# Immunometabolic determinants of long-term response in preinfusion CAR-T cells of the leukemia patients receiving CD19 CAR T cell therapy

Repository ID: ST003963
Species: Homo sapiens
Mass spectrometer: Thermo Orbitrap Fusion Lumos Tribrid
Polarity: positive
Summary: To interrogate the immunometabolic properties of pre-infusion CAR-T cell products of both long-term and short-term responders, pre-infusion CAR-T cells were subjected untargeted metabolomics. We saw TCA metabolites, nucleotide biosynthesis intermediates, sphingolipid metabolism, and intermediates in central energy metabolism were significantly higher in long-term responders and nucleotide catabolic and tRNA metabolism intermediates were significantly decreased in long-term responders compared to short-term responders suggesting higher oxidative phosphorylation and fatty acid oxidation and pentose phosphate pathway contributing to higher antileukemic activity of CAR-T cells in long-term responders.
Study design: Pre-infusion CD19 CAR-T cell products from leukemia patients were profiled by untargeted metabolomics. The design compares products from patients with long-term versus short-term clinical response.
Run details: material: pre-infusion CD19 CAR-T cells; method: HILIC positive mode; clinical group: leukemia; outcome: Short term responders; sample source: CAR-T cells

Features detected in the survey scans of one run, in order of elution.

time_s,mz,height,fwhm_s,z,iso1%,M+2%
27,304.1757,1.2e5,46,-,-,-
27,185.9971,1.2e5,19,-,-,-
27,225.1489,1.1e5,5,-,-,-
27,123.0802,8.2e5,6,-,-,-
27,228.0198,5.2e5,46,-,-,-
27,196.1332,2.4e5,54,-,-,-
27,167.9985,1.4e5,45,-,-,-
27,153.1023,1.3e5,47,-,-,-
27,340.2846,1.3e5,25,-,-,-
27,330.2641,1.1e5,45,-,-,-
27,142.0862,1.0e5,30,-,-,-
27,376.2330,1.0e5,41,-,-,-
28,111.0804,2.4e5,19,-,-,-
28,364.2331,1.0e5,20,-,-,-
28,115.0946,9.6e4,7,-,-,-
29,113.1072,9.6e5,5,-,-,-
29,250.0253,6.7e5,46,-,-,-
29,211.9932,4.7e5,46,1,17,-
29,152.0706,3.1e5,47,-,-,-
29,157.9746,1.5e5,55,-,-,-
29,139.9878,8.7e5,46,-,-,-
29,361.9612,1.6e5,33,-,-,-
29,126.9719,1.3e5,39,-,-,-
30,230.0041,2.9e5,47,-,-,-
30,226.1077,1.7e5,31,-,-,-
30,100.0631,1.5e5,7,-,-,-
30,197.0007,1.4e5,7,-,-,-
30,163.0978,1.1e6,4,-,-,-
30,140.0818,1.1e6,6,-,-,-
30,136.0869,5.4e5,4,-,-,-
30,161.0821,4.9e5,4,-,-,-
30,96.0556,3.7e5,6,-,-,-
30,138.0661,2.6e5,6,-,-,-
30,121.0634,2.6e5,5,-,-,-
30,125.0840,1.8e5,5,-,-,-
30,290.1054,1.4e5,40,-,-,-
30,181.1085,1.3e5,6,-,-,-
30,186.1489,1.0e5,13,-,-,-
30,176.1063,1.0e5,7,-,-,-
31,121.0760,1.4e5,4,-,-,-
31,122.0812,1.2e5,43,-,-,-
31,162.1025,9.9e4,22,-,-,-
31,110.0712,1.2e6,3,-,-,-
31,114.0912,9.6e5,2,-,-,-
31,122.0713,9.3e5,4,1,9,-
31,123.0803,8.8e5,6,-,-,-
31,112.0869,6.5e5,5,-,-,-
31,151.0977,5.0e5,4,-,-,-
31,190.1088,3.6e5,5,-,-,-
31,153.1135,3.1e5,5,-,-,-
31,86.0838,2.3e5,7,-,-,-
31,176.0931,2.3e5,8,-,-,-
31,217.1197,2.1e5,5,-,-,-
31,254.0241,2.0e5,45,-,-,-
31,231.1354,1.7e5,10,-,-,-
31,169.0971,1.6e5,46,-,-,-
31,147.0553,1.5e5,45,-,-,-
31,204.1383,1.4e5,38,-,-,-
31,373.9631,1.3e5,42,-,-,-
31,189.1135,1.3e5,3,-,-,-
31,206.1400,1.3e5,5,-,-,-
31,242.1390,1.1e5,7,-,-,-
31,198.1125,1.1e5,39,-,-,-
31,208.1191,1.1e5,4,-,-,-
31,256.1306,1.1e5,2,-,-,-
31,203.1035,1.0e5,6,-,-,-
31,164.0930,1.0e5,3,-,-,-
31,103.0502,1.0e5,7,-,-,-
31,263.0945,9.8e4,11,-,-,-
31,238.1439,9.7e4,22,-,-,-
32,126.1025,4.7e5,4,-,-,-
32,138.1025,3.7e5,6,-,-,-
32,101.0345,3.1e5,6,-,-,-
32,165.1134,3.0e5,7,-,-,-
32,76.0392,3.0e5,5,-,-,-
32,178.1088,2.6e5,4,-,-,-
32,119.0815,2.3e5,4,-,-,-
32,184.1082,1.6e5,4,-,-,-
32,211.0103,1.4e5,42,-,-,-
32,182.0925,1.2e5,7,-,-,-
32,79.0416,1.1e5,6,-,-,-
32,220.1333,1.0e5,20,-,-,-
33,124.0523,5.4e5,4,-,-,-
33,212.1281,1.9e5,46,-,-,-
33,187.1078,1.5e5,33,-,-,-
33,200.1281,1.4e5,42,-,-,-
33,368.3158,1.3e5,46,-,-,-
33,134.0964,1.1e5,47,-,-,-
33,288.1807,1.1e5,42,-,-,-
33,297.2425,1.1e5,8,-,-,-
33,192.1019,1.0e5,19,-,-,-
35,274.1651,1.5e5,48,-,-,-
35,341.1956,1.0e5,13,-,-,-
35,181.0860,9.6e4,14,-,-,-
35,254.0179,3.4e5,46,-,-,-
35,222.1489,3.3e5,55,-,-,-
35,208.0208,1.6e5,25,-,-,-
35,214.1227,1.2e5,52,-,-,-
35,266.1055,1.2e5,27,-,-,-
35,122.1011,9.7e4,3,-,-,-
36,231.0020,1.1e5,30,-,-,-
36,170.9972,1.0e5,6,-,-,-
37,186.1125,1.7e5,6,-,-,-
37,225.9219,1.5e5,30,-,-,-
37,251.1854,1.5e5,52,-,-,-
37,169.9860,1.2e5,23,-,-,-
37,137.0591,9.9e4,17,-,-,-
38,114.0913,9.7e5,12,-,-,-
38,75.0997,9.1e5,4,-,-,-
38,288.2534,7.4e5,47,-,-,-
38,97.0647,4.3e5,10,-,-,-
38,364.1423,3.3e5,26,-,-,-
38,335.0107,2.8e5,3,-,-,-
38,236.1645,1.0e5,28,-,-,-
39,128.1182,1.0e5,5,-,-,-
39,113.1072,1.2e6,3,-,-,-
39,208.9986,3.1e5,46,-,-,-
39,223.1330,1.2e5,25,-,-,-
39,166.1224,9.9e4,5,-,-,-
40,123.0800,1.1e6,13,-,-,-
40,179.0928,5.4e5,5,-,-,-
40,100.0630,5.0e5,4,-,-,-
40,96.0556,4.4e5,5,-,-,-
40,96.0681,4.0e5,6,-,-,-
40,86.0838,3.9e5,3,-,-,-
40,167.0927,3.4e5,4,-,-,-
40,125.0840,2.2e5,6,-,-,-
40,135.0793,2.0e5,9,-,-,-
40,183.0878,1.7e5,4,-,-,-
40,82.0525,1.7e5,10,-,-,-
40,156.0768,1.5e5,6,-,-,-
40,176.1060,1.4e5,4,-,-,-
40,147.0665,1.2e5,4,-,-,-
40,262.1298,1.1e5,5,-,-,-
40,177.0772,9.7e4,4,-,-,-
41,95.0603,1.1e6,5,-,-,-
41,162.0902,1.1e5,4,-,-,-
41,97.0647,4.1e5,2,-,-,-
41,176.0931,3.3e5,4,-,-,-
41,204.1243,2.9e5,4,-,-,-
41,150.1026,2.7e5,5,-,-,-
41,270.1459,1.5e5,9,-,-,-
41,338.1456,1.4e5,42,-,-,-
41,191.1290,1.2e5,8,-,-,-
41,203.1037,1.2e5,9,-,-,-
41,256.1304,1.1e5,4,-,-,-
41,167.1291,1.1e5,3,-,-,-
41,227.1041,1.1e5,3,-,-,-
41,242.1393,1.0e5,8,-,-,-
42,184.1082,1.5e5,12,-,-,-
42,164.1182,1.4e5,11,-,-,-
42,245.1510,1.1e5,8,-,-,-
42,223.1188,1.1e5,11,-,-,-
43,113.1072,1.0e6,5,1,9,-
43,234.1489,1.3e5,47,-,-,-
43,353.3244,1.2e5,42,-,-,-
43,181.0860,1.1e5,9,-,-,-
43,169.1334,1.1e5,14,-,-,-
43,156.1020,1.0e5,8,-,-,-
43,269.1749,9.8e4,28,-,-,-
44,396.9789,1.6e5,43,-,-,-
44,289.2568,1.4e5,40,-,-,-
44,247.0939,3.3e5,9,1,25,-
45,100.0631,3.0e5,3,-,-,-
45,346.1317,2.9e5,33,-,-,-
46,95.0603,1.1e6,3,-,-,-
46,149.0822,8.0e5,3,-,-,-
46,136.0869,7.8e5,4,-,-,-
46,161.0821,7.5e5,3,-,-,-
46,202.1086,7.1e5,4,-,-,-
46,137.0821,6.5e5,3,-,-,-
46,179.0928,6.1e5,2,-,-,-
46,138.1025,4.9e5,3,-,-,-
46,148.0870,3.6e5,3,-,-,-
46,175.0978,3.5e5,4,-,-,-
46,243.1348,3.5e5,11,-,-,-
46,138.0661,3.4e5,9,-,-,-
46,200.0930,3.1e5,10,-,-,-
46,165.0770,3.1e5,3,-,-,-
46,120.0556,3.0e5,3,-,-,-
46,177.1134,2.8e5,10,-,-,-
46,188.0930,2.8e5,5,-,-,-
46,176.0931,2.7e5,4,-,-,-
46,134.0712,2.7e5,4,-,-,-
46,108.0556,2.6e5,2,-,-,-
46,158.0923,2.3e5,6,-,-,-
46,181.1085,2.1e5,9,-,-,-
46,152.0819,2.1e5,4,-,-,-
46,216.1240,1.9e5,11,-,-,-
46,176.1059,1.9e5,2,-,-,-
46,214.1085,1.8e5,6,-,-,-
46,189.1136,1.7e5,10,-,-,-
46,183.0878,1.7e5,4,-,-,-
46,220.1193,1.7e5,2,-,-,-
46,182.0925,1.7e5,11,-,-,-
46,206.1399,1.4e5,10,-,-,-
46,193.1084,1.4e5,8,-,-,-
46,197.1034,1.3e5,6,-,-,-
46,162.0906,1.3e5,3,-,-,-
46,262.1298,1.2e5,3,-,-,-
46,208.1192,1.1e5,8,-,-,-
46,204.1382,1.1e5,7,-,-,-
46,173.0821,1.1e5,9,-,-,-
46,123.0665,1.1e5,9,-,-,-
46,100.0586,1.0e5,6,-,-,-
46,141.1022,1.0e5,18,-,-,-
47,75.0997,9.0e5,4,-,-,-
47,113.1072,8.3e5,3,-,-,-
47,112.0868,6.8e5,4,-,-,-
47,151.0977,6.3e5,4,-,-,-
47,126.1025,5.5e5,3,-,-,-
47,115.0501,5.1e5,9,-,-,-
47,101.0345,5.0e5,9,-,-,-
47,190.1088,4.3e5,4,-,-,-
47,76.0392,4.3e5,4,-,-,-
47,119.0815,4.2e5,4,-,-,-
47,86.0838,4.1e5,4,-,-,-
47,165.1134,4.0e5,4,-,-,-
47,153.1135,2.9e5,4,-,-,-
47,178.1088,2.8e5,4,-,-,-
47,217.1196,2.6e5,5,-,-,-
47,229.1196,2.5e5,10,-,-,-
47,231.1356,2.3e5,8,-,-,-
47,139.0978,2.1e5,2,-,-,-
47,206.1035,1.7e5,4,-,-,-
47,215.1037,1.6e5,6,-,-,-
47,182.1540,1.5e5,50,-,-,-
47,103.0502,1.4e5,12,-,-,-
47,237.1486,1.2e5,46,-,-,-
47,152.1183,1.1e5,3,-,-,-
47,340.2846,1.0e5,13,-,-,-
47,114.0913,8.4e5,3,1,7,-
47,492.3236,5.1e5,3,1,33,-
47,419.2346,2.8e5,3,-,-,-
47,262.1915,9.7e4,45,-,-,-
48,97.0647,3.4e5,3,-,-,-
48,616.4783,6.3e5,3,1,46,-
48,694.3994,4.7e5,3,1,40,-
48,679.3632,3.7e5,2,-,-,-
48,630.4938,3.3e5,3,-,-,-
49,638.3369,1.2e6,4,1,40,9
49,610.1840,6.1e5,7,1,52,-
49,670.4676,2.0e5,6,-,-,-
49,565.2476,1.9e5,2,-,-,-
49,702.2132,1.8e5,5,-,-,-
49,538.1636,1.6e5,39,-,-,-
49,654.5664,1.1e5,7,-,-,-
49,659.2877,1.0e5,3,-,-,-
49,581.2427,5.3e5,4,1,29,-
49,695.3579,4.6e5,6,-,-,-
49,72.7031,2.1e5,4,-,-,-
50,121.0284,3.2e5,5,-,-,-
50,167.0338,2.2e5,5,-,-,-
50,628.1946,2.2e5,5,1,64,-
50,171.1379,1.3e5,4,-,-,-
51,548.3007,1.1e6,5,1,37,9
51,710.3940,6.6e5,5,1,53,-
51,371.1013,5.9e5,5,1,28,-
51,70.8113,4.7e5,4,-,-,-
51,756.3946,4.2e5,3,1,37,-
51,589.3271,3.9e5,4,1,29,-
51,355.0700,3.4e5,5,1,31,-
51,420.3323,2.5e5,4,-,-,-
51,70.8126,2.5e5,4,-,-,-
51,714.4679,2.0e5,6,1,63,-
51,700.3733,1.7e5,3,-,-,-
51,558.4001,1.5e5,3,-,-,-
51,554.1760,1.4e5,3,-,-,-
51,70.9228,1.3e5,3,-,-,-
51,398.2047,1.1e5,2,-,-,-
51,663.4535,5.5e5,7,1,44,-
51,522.3064,4.9e5,3,-,-,-
51,590.4262,4.4e5,3,1,35,-
51,776.5150,3.8e5,3,-,-,-
51,560.2433,3.7e5,5,1,50,-
51,161.0821,3.7e5,3,-,-,-
51,74.0985,3.3e5,11,-,-,-
51,720.3010,3.2e5,3,1,50,-
51,389.2688,2.7e5,2,-,-,-
51,340.3574,2.2e5,4,-,-,-
51,505.2799,2.0e5,2,-,-,-
51,790.5308,2.0e5,2,-,-,-
51,762.4989,1.9e5,3,-,-,-
51,604.3638,1.6e5,3,-,-,-
51,696.3614,1.5e5,6,-,-,-
51,653.4411,1.4e5,6,-,-,-
51,541.3741,1.4e5,3,-,-,-
51,445.1202,1.4e5,4,-,-,-
51,175.0155,1.3e5,3,-,-,-
51,680.4796,1.3e5,5,-,-,-
51,202.0887,1.1e5,4,-,-,-
51,248.0589,1.1e5,5,-,-,-
51,167.0815,1.0e5,23,-,-,-
51,684.2029,9.9e4,4,-,-,-
52,75.0997,8.8e5,14,-,-,-
52,472.3398,8.4e5,3,1,24,-
52,279.1591,5.4e5,6,-,-,-
52,341.2686,5.0e5,3,-,-,-
52,429.2483,4.3e5,4,-,-,-
52,74.0983,3.6e5,2,-,-,-
52,674.4621,3.6e5,4,-,-,-
52,559.3835,3.3e5,3,-,-,-
52,223.0637,2.1e5,5,-,-,-
52,447.3833,1.9e5,5,-,-,-
52,359.2793,1.8e5,3,-,-,-
52,429.3730,1.3e5,5,-,-,-
52,297.2426,1.3e5,8,-,-,-
52,311.2582,1.3e5,3,-,-,-
52,429.0888,1.2e5,5,-,-,-
52,267.1720,1.2e6,3,1,15,-
52,562.3947,1.2e6,3,1,28,-
52,299.1620,6.5e5,3,-,-,-
52,383.3309,6.3e5,8,-,-,-
52,98.9841,5.3e5,3,-,-,-
52,407.2793,4.9e5,3,-,-,-
52,115.0753,4.7e5,5,-,-,-
52,446.2750,4.4e5,3,-,-,-
52,385.3466,4.4e5,7,-,-,-
52,525.1801,4.3e5,3,-,-,-
52,542.2066,3.2e5,3,-,-,-
52,632.3637,2.7e5,3,-,-,-
52,327.0782,2.1e5,4,-,-,-
52,547.3995,1.8e5,9,-,-,-
52,323.1854,1.7e5,7,-,-,-
52,267.1228,1.6e5,4,-,-,-
52,545.3684,1.5e5,3,-,-,-
52,271.1542,1.4e5,7,-,-,-
52,312.3264,1.3e5,3,-,-,-
52,295.2269,1.3e5,4,-,-,-
52,325.2010,1.2e5,4,-,-,-
53,369.1826,6.8e5,3,-,-,-
53,683.3469,5.0e5,3,1,24,-
53,690.4572,4.1e5,4,1,45,-
53,612.1844,3.6e5,4,-,-,-
53,386.2090,3.4e5,3,-,-,-
53,313.1200,3.1e5,3,-,-,-
53,321.2425,2.2e5,3,-,-,-
53,408.2936,2.1e5,5,-,-,-
53,413.2304,2.1e5,4,-,-,-
53,255.1955,2.0e5,4,-,-,-
53,346.2224,1.9e5,5,-,-,-
53,316.1757,1.7e5,6,-,-,-
53,284.2948,1.6e5,4,-,-,-
53,276.1958,1.3e5,3,-,-,-
53,221.1172,1.2e5,3,-,-,-
53,127.0753,1.2e5,4,-,-,-
53,294.2065,1.1e5,11,-,-,-
53,228.1596,1.0e5,3,-,-,-
53,378.2124,9.8e4,2,-,-,-
53,401.2170,6.0e5,3,-,-,-
53,303.2321,3.6e5,4,-,-,-
53,706.4520,2.4e5,4,-,-,-
53,241.1435,1.7e5,5,-,-,-
53,253.1798,1.7e5,3,-,-,-
53,237.1850,1.6e5,3,-,-,-
54,665.4993,9.9e5,3,2,68,-
54,694.5199,6.4e5,2,2,94,-
54,244.1908,6.1e5,6,-,-,-
54,209.1536,5.3e5,4,-,-,-
54,723.5409,4.8e5,3,2,69,-
54,310.3107,4.6e5,2,-,-,-
54,376.2595,3.5e5,3,-,-,-
54,752.5616,3.2e5,3,-,-,-
54,318.2428,2.8e5,3,-,-,-
54,321.3154,2.2e5,3,-,-,-
54,384.3343,2.1e5,9,-,-,-
54,173.1325,2.1e5,4,-,-,-
54,333.3001,1.8e5,3,-,-,-
54,304.1757,1.5e5,7,-,-,-
54,223.1694,1.1e5,3,-,-,-
54,413.1961,1.0e5,4,-,-,-
54,607.4575,1.1e6,2,2,68,-
54,636.4786,1.0e6,3,2,71,-
54,578.4367,9.6e5,2,2,61,-
54,549.4158,6.9e5,2,-,-,-
54,259.1693,4.9e5,3,-,-,-
54,394.3526,4.2e5,4,-,-,-
54,408.3686,3.1e5,3,-,-,-
54,518.4932,3.0e5,5,-,-,-
54,350.3265,2.8e5,3,-,-,-
54,225.1486,2.5e5,8,-,-,-
54,208.1695,2.4e5,5,-,-,-
54,198.1852,2.2e5,9,-,-,-
54,191.1430,2.1e5,3,-,-,-
54,336.3116,1.7e5,4,-,-,-
54,269.1749,1.7e5,9,-,-,-
54,736.4478,1.6e5,3,-,-,-
54,163.1481,1.6e5,4,-,-,-
54,200.2009,1.5e5,6,-,-,-
54,340.2843,1.1e5,5,-,-,-
55,335.2946,1.1e6,3,1,22,-
55,178.2842,6.7e5,2,-,-,-
55,528.2747,5.0e5,3,-,-,-
55,520.3950,3.9e5,3,-,-,-
55,377.3259,2.8e5,3,-,-,-
55,395.3627,2.3e5,2,-,-,-
55,282.2793,1.7e5,3,-,-,-
55,309.2062,1.5e5,5,-,-,-
55,178.9863,1.4e5,8,-,-,-
55,274.0840,4.8e5,5,-,-,-
